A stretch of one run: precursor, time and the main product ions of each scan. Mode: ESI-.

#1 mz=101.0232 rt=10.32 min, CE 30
59.013 86,
72.013 23,
73.028 100,
101.023 51

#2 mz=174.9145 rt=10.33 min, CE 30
118.965 15,
146.960 100,
146.989 1

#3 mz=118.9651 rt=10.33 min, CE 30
67.914 25,
90.970 100

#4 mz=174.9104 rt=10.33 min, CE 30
118.965 15,
146.933 1,
146.960 100

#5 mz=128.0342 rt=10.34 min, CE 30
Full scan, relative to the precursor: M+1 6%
69.236 3,
75.697 3,
89.975 3,
99.759 3,
128.034 100

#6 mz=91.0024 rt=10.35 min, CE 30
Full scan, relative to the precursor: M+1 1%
54.565 100,
57.457 94,
60.117 96

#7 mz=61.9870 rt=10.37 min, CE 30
61.987 100

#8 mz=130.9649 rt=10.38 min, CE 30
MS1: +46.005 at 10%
90.970 5,
118.944 1,
118.965 100

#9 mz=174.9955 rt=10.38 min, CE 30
118.965 16,
146.932 1,
146.960 100

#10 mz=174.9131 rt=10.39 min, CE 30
118.965 14,
146.932 1,
146.960 100

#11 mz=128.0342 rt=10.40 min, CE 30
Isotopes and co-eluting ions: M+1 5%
81.792 2,
101.724 2,
106.398 2,
122.587 2,
124.157 2,
128.034 100

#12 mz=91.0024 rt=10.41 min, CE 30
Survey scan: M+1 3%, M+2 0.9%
50.406 99,
56.922 100,
76.147 100

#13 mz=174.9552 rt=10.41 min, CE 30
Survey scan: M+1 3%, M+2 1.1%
118.965 15,
146.960 100,
146.988 1,
174.955 10

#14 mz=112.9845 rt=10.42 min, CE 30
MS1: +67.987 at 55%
52.983 59,
58.036 59,
60.983 65,
61.908 77,
64.903 73,
68.994 86,
70.019 100,
97.990 73,
105.082 58

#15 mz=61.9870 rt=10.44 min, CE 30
61.987 100

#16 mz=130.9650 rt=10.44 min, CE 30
90.970 5,
118.965 100

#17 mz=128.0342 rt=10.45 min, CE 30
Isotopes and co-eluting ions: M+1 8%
67.857 3,
68.465 3,
73.900 3,
87.629 3,
128.034 100

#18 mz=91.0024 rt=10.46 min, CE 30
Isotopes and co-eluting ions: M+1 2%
53.241 92,
58.158 98,
73.529 100

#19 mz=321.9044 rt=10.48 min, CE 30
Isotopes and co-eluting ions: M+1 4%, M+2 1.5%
61.987 54,
163.950 13,
174.955 1,
191.946 100,
191.987 1,
321.903 3

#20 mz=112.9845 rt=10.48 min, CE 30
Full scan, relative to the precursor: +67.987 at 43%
111.812 95,
112.697 100

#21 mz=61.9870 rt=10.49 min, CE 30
61.987 100

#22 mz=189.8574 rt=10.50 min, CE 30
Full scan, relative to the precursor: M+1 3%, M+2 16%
61.987 15,
101.951 5,
143.864 100,
161.875 53,
189.857 14

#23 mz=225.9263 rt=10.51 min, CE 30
61.987 100,
225.926 70

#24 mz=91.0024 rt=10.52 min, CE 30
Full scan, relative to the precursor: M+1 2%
50.102 100,
51.748 93

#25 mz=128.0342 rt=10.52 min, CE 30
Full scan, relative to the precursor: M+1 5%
66.972 2,
82.028 3,
83.893 2,
128.034 100

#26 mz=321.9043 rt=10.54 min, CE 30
61.987 55,
163.951 14,
191.946 100,
321.905 2

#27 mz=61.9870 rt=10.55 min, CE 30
61.987 100

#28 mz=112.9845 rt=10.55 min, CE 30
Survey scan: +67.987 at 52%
68.994 100,
88.597 46,
95.387 48,
95.913 45,
102.084 49

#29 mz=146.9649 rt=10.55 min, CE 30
61.987 100,
118.965 1

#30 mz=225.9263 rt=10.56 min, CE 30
61.987 100,
225.926 60

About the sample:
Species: Arabidopsis thaliana
Acquired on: Thermo Q Exactive HF hybrid Orbitrap
Material: plant tissue
Method: HILIC amide, negative mode
Data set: Arabidopsis Nit1 knockout metabolomics
